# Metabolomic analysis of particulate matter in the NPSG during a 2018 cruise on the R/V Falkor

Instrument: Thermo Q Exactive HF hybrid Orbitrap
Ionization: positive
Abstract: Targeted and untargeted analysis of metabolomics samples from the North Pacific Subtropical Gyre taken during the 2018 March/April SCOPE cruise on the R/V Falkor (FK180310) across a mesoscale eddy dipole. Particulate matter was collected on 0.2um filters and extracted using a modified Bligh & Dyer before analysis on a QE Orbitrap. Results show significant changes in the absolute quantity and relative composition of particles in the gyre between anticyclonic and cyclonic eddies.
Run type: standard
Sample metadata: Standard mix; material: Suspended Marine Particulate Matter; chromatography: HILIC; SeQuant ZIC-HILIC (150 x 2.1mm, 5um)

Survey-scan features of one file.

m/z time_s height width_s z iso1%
60.064 740 2.5e5 9 - -
113.108 740 2.4e5 4 - -
221.023 740 2.4e5 6 - -
136.062 740 2.4e5 4 - -
115.087 740 2.4e5 4 - -
140.082 740 2.3e5 4 - -
106.087 740 2.3e5 4 - -
127.087 740 2.3e5 4 - -
227.128 740 2.3e5 47 - -
179.997 740 2.3e5 5 - -
112.087 740 2.1e5 4 - -
223.987 740 2.1e5 4 - -
155.107 740 2.0e5 10 - -
102.055 740 2.0e5 4 - -
69.045 740 1.9e5 5 - -
128.082 740 1.9e5 5 - -
84.056 740 1.9e5 4 - -
163.033 740 1.8e5 4 - -
112.051 740 1.8e5 5 - -
127.073 740 1.8e5 6 - -
139.050 740 1.7e5 5 - -
113.071 740 1.7e5 4 - -
241.004 740 1.7e5 5 - -
76.076 740 1.6e5 3 - -
88.051 740 1.5e5 6 - -
262.165 740 1.4e5 11 - -
201.112 740 1.4e5 4 - -
199.097 740 1.4e5 14 - -
127.076 740 1.3e5 50 - -
204.087 740 1.3e5 10 - -
116.118 740 1.2e5 5 - -
64.017 740 1.1e5 5 - -
138.055 740 1.0e5 10 - -
70.066 740 1.0e5 5 - -
225.208 740 1.0e5 19 - -
185.081 740 1.0e5 8 - -
218.139 740 9.8e4 9 - -
241.144 740 9.3e4 72 - -
119.090 740 9.2e4 5 - -
187.144 740 9.1e4 14 - -
260.150 740 9.1e4 10 - -
86.072 740 8.8e4 20 - -
169.134 740 8.6e4 9 - -
138.103 740 8.3e4 4 - -
100.113 740 8.3e4 157 - -
163.098 740 8.3e4 6 - -
225.112 740 8.1e4 19 - -
81.071 740 8.0e4 29 - -
237.149 740 8.0e4 7 - -
118.123 740 7.9e4 36 - -
174.113 740 7.9e4 11 - -
267.159 740 7.8e4 12 - -
215.164 740 7.8e4 23 - -
187.097 740 7.7e4 16 - -
167.093 740 7.6e4 11 - -
213.112 740 7.6e4 225 - -
276.181 740 7.4e4 34 - -
264.144 740 7.3e4 38 - -
197.154 740 7.2e4 39 - -
128.071 740 7.1e4 35 - -
246.170 740 7.1e4 131 - -
285.170 740 6.9e4 7 - -
138.066 740 6.8e4 11 - -
274.165 740 6.6e4 132 - -
185.117 740 6.6e4 81 - -
139.098 740 6.4e4 8 - -
212.128 740 6.4e4 87 - -
255.123 740 6.3e4 26 - -
288.180 740 6.1e4 88 - -
152.047 740 6.0e4 23 - -
209.117 740 5.8e4 43 - -
320.171 740 5.7e4 10 - -
269.138 740 5.7e4 20 - -
258.134 740 5.6e4 18 - -
131.070 740 5.6e4 14 - -
153.074 740 5.5e4 6 - -
180.102 740 5.5e4 21 - -
202.180 740 5.3e4 7 - -
149.082 740 5.2e4 6 - -
163.112 740 5.2e4 8 - -
156.102 740 5.1e4 17 - -
271.154 740 5.1e4 7 - -
253.144 740 5.1e4 31 - -
158.154 740 5.0e4 101 - -
399.970 740 5.0e4 17 - -
135.117 740 5.0e4 21 - -
277.140 745 7.1e4 13 - -
93.041 745 4.5e4 29 - -
157.980 746 1.3e5 236 - -
480.940 746 5.6e4 91 - -
217.006 747 7.9e4 25 - -
289.984 747 5.6e4 90 - -
186.160 747 4.6e4 47 - -
104.908 747 4.6e4 45 - -
225.038 747 4.5e4 7 - -
143.011 748 7.9e4 205 - -
151.123 748 4.5e4 44 - -
244.154 748 4.5e4 11 - -
309.992 749 6.5e4 63 - -
234.001 749 6.3e4 15 - -
331.962 749 5.0e4 19 - -
112.087 749 4.6e4 15 - -
395.008 749 4.3e4 23 - -
275.028 749 4.1e4 12 - -
166.082 750 5.1e4 8 - -
102.055 750 4.7e4 85 - -
151.098 751 5.0e4 23 - -
115.059 752 5.6e4 39 - -
710.880 752 4.6e4 8 - -
151.075 752 4.6e4 46 - -
237.911 753 6.5e4 20 - -
149.060 753 4.1e4 22 - -
140.021 754 1.6e5 241 - -
542.940 755 8.7e4 86 - -
229.016 755 4.9e4 39 - -
171.959 756 5.4e4 91 - -
274.274 756 4.9e4 62 - -
269.138 756 4.4e4 29 - -
122.689 757 7.4e4 55 - -
128.082 757 4.4e4 57 - -
169.122 757 4.1e4 25 - -
500.949 758 7.4e4 95 - -
274.165 758 5.4e4 90 - -
227.297 758 4.2e4 23 - -
370.991 759 6.1e4 98 - -
152.047 760 4.7e4 5 - -
87.045 761 1.0e5 12 - -
206.102 761 8.0e4 12 - -
310.150 761 7.4e4 10 - -
189.076 761 6.6e4 8 - -
166.082 761 5.1e4 31 - -
271.154 761 4.2e4 22 - -
286.071 762 2.1e5 13 1 19
414.981 762 1.5e5 90 - -
218.003 762 6.8e4 90 - -
544.939 762 6.5e4 53 - -
112.087 762 5.5e4 5 - -
186.112 762 5.1e4 91 - -
267.977 762 5.0e4 40 - -
60.058 762 4.3e4 15 - -
351.018 762 4.3e4 13 - -
88.022 763 6.6e4 15 - -
327.001 763 5.9e4 83 - -
399.970 763 4.2e4 17 - -
254.999 764 4.7e4 91 - -
137.984 764 4.5e4 6 - -
482.939 764 4.5e4 12 - -
75.100 764 4.1e4 21 - -
310.988 766 5.7e4 95 - -
149.096 766 4.7e4 33 - -
97.040 766 4.7e4 34 - -
152.047 767 4.4e4 61 - -
144.052 768 8.2e4 109 - -
413.987 768 6.1e4 91 - -
227.024 768 5.5e4 88 - -
501.914 769 1.1e5 74 - -
370.963 769 4.7e4 23 - -
60.058 770 6.5e4 19 - -
201.021 770 5.5e4 97 - -
167.061 770 5.2e4 47 - -
103.039 772 2.0e5 10 - -
543.942 772 5.2e4 27 - -
198.996 772 4.5e4 14 - -
416.978 773 7.8e4 22 - -
123.394 773 6.9e4 55 - -
225.038 773 6.2e4 21 - -
213.149 773 4.7e4 125 - -
376.233 773 4.2e4 26 - -
307.102 774 2.1e5 10 - -
368.155 774 5.6e4 11 - -
139.087 774 4.8e4 21 - -
177.055 774 4.6e4 10 - -
85.077 775 4.4e4 10 - -
370.099 775 7.6e4 9 - -
649.883 775 5.3e4 59 - -
244.155 775 4.1e4 49 - -
169.122 776 4.4e4 51 - -
290.124 776 4.2e4 8 - -
97.029 777 7.0e4 34 - -
163.075 778 4.1e4 45 - -
199.181 779 4.2e4 45 - -
112.087 780 4.9e4 6 - -
199.006 781 1.9e5 242 - -
324.033 781 8.0e4 18 - -
503.912 781 7.5e4 70 - -
163.098 781 5.0e4 6 - -
278.064 782 5.4e4 20 - -
223.097 782 5.3e4 91 - -
150.091 782 4.6e4 65 - -
410.971 782 4.5e4 55 - -
454.961 783 9.0e4 63 - -
455.962 783 5.2e4 86 - -
396.037 783 5.2e4 85 - -
324.202 783 5.1e4 58 - -
151.075 783 4.6e4 16 - -
187.097 784 5.0e4 61 - -
543.942 784 4.4e4 54 - -
149.060 784 4.1e4 12 - -
261.037 785 4.5e4 15 - -
126.103 785 4.5e4 15 - -
237.911 785 4.3e4 24 - -
276.181 785 4.7e4 44 - -
143.055 786 1.1e5 247 - -
137.984 786 4.3e4 24 - -
140.082 787 4.9e4 25 - -
313.143 788 5.2e4 70 - -
123.112 788 5.0e4 16 - -
80.980 789 4.7e4 8 - -
496.917 789 4.4e4 53 - -
177.055 789 4.3e4 49 - -
112.087 789 4.1e4 21 - -
211.097 790 4.3e4 21 - -
89.060 790 4.3e4 74 - -
136.112 791 4.5e4 33 - -
142.048 792 6.6e4 192 - -
104.908 792 4.7e4 51 - -
197.154 792 4.5e4 45 - -
127.076 793 9.1e4 51 - -
151.123 794 4.6e4 22 - -
161.013 794 4.5e4 56 - -
191.957 794 4.3e4 20 - -
589.032 794 2.5e5 11 1 24
422.036 794 1.5e5 11 - -
218.139 794 4.3e4 16 - -
173.993 796 1.4e5 218 - -
499.952 796 6.8e4 97 - -
456.959 796 6.1e4 85 - -
115.059 796 4.3e4 23 - -
152.107 796 4.2e4 14 - -
135.117 796 4.1e4 13 - -
123.394 798 6.5e4 25 - -
137.063 799 7.6e4 13 - -
412.968 799 4.3e4 11 - -
74.531 800 5.7e4 54 - -
149.096 800 4.4e4 14 - -
403.135 801 1.1e5 10 - -
132.966 804 8.6e4 105 - -
152.128 804 5.0e4 91 - -
491.033 804 5.5e4 41 - -
199.993 805 4.1e4 64 - -
501.949 806 4.8e4 5 - -
502.915 807 6.0e4 81 - -
85.077 807 5.9e4 33 - -
285.975 807 5.0e4 83 - -
415.982 808 6.6e4 68 - -
250.129 808 4.2e4 22 - -
294.981 809 1.9e5 13 - -
176.026 809 1.2e5 102 - -
101.985 809 7.8e4 168 - -
95.049 809 6.0e4 54 - -
99.532 809 4.1e4 14 - -
149.082 809 4.1e4 37 - -
137.063 810 1.2e5 9 - -
376.954 810 7.9e4 11 - -
293.986 810 6.5e4 12 - -
251.958 810 5.8e4 12 - -
111.067 810 4.2e4 33 - -
237.911 810 4.2e4 23 - -
192.138 811 4.3e4 36 - -
103.956 813 1.5e5 697 - -
332.964 813 7.8e4 14 - -
269.968 813 5.6e4 11 - -
334.961 813 4.8e4 14 - -
167.061 813 4.4e4 42 - -
192.954 813 4.2e4 13 - -
122.689 813 6.9e4 14 - -
312.017 813 4.2e4 44 - -
93.041 814 4.6e4 32 - -
152.057 814 4.4e4 17 - -
427.061 815 7.9e4 15 - -
369.050 815 6.9e4 20 - -
182.024 821 1.2e5 93 - -
647.884 821 5.4e4 91 - -
131.070 821 4.4e4 31 - -
140.997 822 6.1e4 122 - -
198.996 822 4.2e4 33 - -
130.933 824 4.8e4 63 - -
151.123 824 4.3e4 14 - -
184.057 826 5.7e4 133 - -
263.150 828 7.7e4 18 - -
244.155 828 4.2e4 9 - -
183.032 829 8.7e4 7 - -
169.134 829 4.6e4 21 - -
150.091 829 4.4e4 15 - -
134.999 831 7.5e4 14 - -
203.150 831 6.3e4 14 - -
149.060 831 4.2e4 47 - -
76.076 832 3.0e5 22 - -
241.155 832 4.3e4 40 - -
101.028 832 8.4e4 25 - -
137.063 834 2.1e5 38 - -
341.994 834 9.0e4 5 - -
310.310 834 7.2e4 42 - -
450.948 834 7.0e4 4 - -
299.981 835 2.2e5 33 - -
468.904 835 1.4e5 5 - -
147.984 835 9.1e4 591 - -
329.991 835 6.8e4 32 - -
304.977 836 2.6e5 34 1 31
350.964 836 2.5e5 33 1 17
243.978 836 2.1e5 35 - -
226.180 836 6.5e4 42 - -
322.934 837 2.1e5 25 - -
177.948 837 1.3e5 28 - -
283.282 837 1.0e5 13 - -
91.543 837 9.7e4 31 - -
135.117 837 4.7e4 8 - -
336.326 838 4.9e4 32 - -
81.070 838 4.5e4 79 - -
324.931 839 7.0e4 27 - -
261.997 839 6.4e4 22 - -
318.975 839 6.1e4 5 - -
472.878 840 6.1e4 16 - -
149.096 840 4.7e4 39 - -
470.883 841 2.4e5 15 - -
707.997 841 2.0e5 9 - -
510.846 841 1.8e5 14 - -
568.836 841 1.8e5 15 1 40
252.976 841 1.5e5 13 - -
197.992 841 1.2e5 20 - -
683.830 841 1.1e5 13 1 36
280.958 841 1.0e5 15 - -
365.011 841 9.7e4 8 - -
822.990 841 9.3e4 8 - -
270.975 841 8.6e4 13 - -
815.851 841 8.6e4 11 - -
483.898 841 8.5e4 11 - -
235.938 841 8.2e4 19 - -
551.873 841 8.2e4 12 - -
557.864 841 8.1e4 23 - -
205.998 841 7.7e4 31 - -
512.843 841 7.0e4 11 - -
299.930 841 6.6e4 17 - -
374.932 841 6.4e4 11 - -
95.049 841 6.3e4 43 - -
310.952 841 6.0e4 8 - -
166.086 841 5.6e4 20 - -
583.862 841 5.2e4 13 - -
161.096 841 5.0e4 36 - -
74.033 841 4.9e4 42 - -
269.926 841 4.9e4 6 - -
699.808 841 4.1e4 7 - -
177.054 841 4.1e4 4 - -
135.024 841 2.6e5 13 - -
292.014 841 2.5e5 30 - -
236.985 841 2.5e5 21 - -
469.919 841 2.3e5 11 - -
461.928 841 2.3e5 17 1 36
103.051 841 2.0e5 21 - -
585.860 841 1.8e5 11 1 32
609.862 841 1.7e5 13 1 37
700.857 841 1.5e5 15 1 42
498.862 841 1.5e5 13 - -
596.897 841 1.3e5 11 - -
381.971 841 1.2e5 21 - -
535.895 841 1.2e5 12 - -
477.906 841 1.1e5 19 - -
342.941 841 1.1e5 23 - -
595.000 841 9.4e4 7 - -
424.894 841 9.4e4 18 - -
264.013 841 8.5e4 21 - -
598.892 841 7.3e4 10 - -
396.901 841 7.0e4 14 - -
325.030 841 6.5e4 28 - -
584.814 841 6.1e4 8 - -
151.075 841 6.0e4 8 - -
379.875 841 5.8e4 17 - -
235.950 841 5.3e4 6 - -
537.893 841 5.3e4 4 - -
602.888 841 4.5e4 4 - -
97.040 841 4.4e4 67 - -
150.091 841 4.2e4 5 - -
137.983 842 2.8e5 16 - -
396.914 842 2.0e5 20 1 21
220.024 842 1.7e5 17 - -
250.017 842 1.6e5 11 - -
407.936 842 1.4e5 13 - -
122.547 842 1.3e5 20 - -
94.544 842 1.3e5 36 - -
404.987 842 1.3e5 21 1 41
584.913 842 1.1e5 9 - -
699.907 842 1.0e5 8 - -
279.961 842 1.0e5 14 - -
705.799 842 8.4e4 15 - -
178.997 842 7.8e4 19 - -
711.891 842 7.2e4 13 - -
480.006 842 7.0e4 9 - -
368.905 842 6.7e4 15 - -
798.823 842 6.3e4 10 - -
232.991 842 6.1e4 11 - -
499.824 842 5.3e4 9 - -
817.848 842 5.1e4 5 - -
559.862 842 4.9e4 4 - -
134.025 842 4.7e4 9 - -
340.944 843 2.7e5 21 - -
364.961 843 1.7e5 26 - -
436.879 843 1.6e5 16 - -
379.938 843 1.3e5 23 - -
262.034 843 1.3e5 17 - -
195.959 843 1.2e5 21 - -
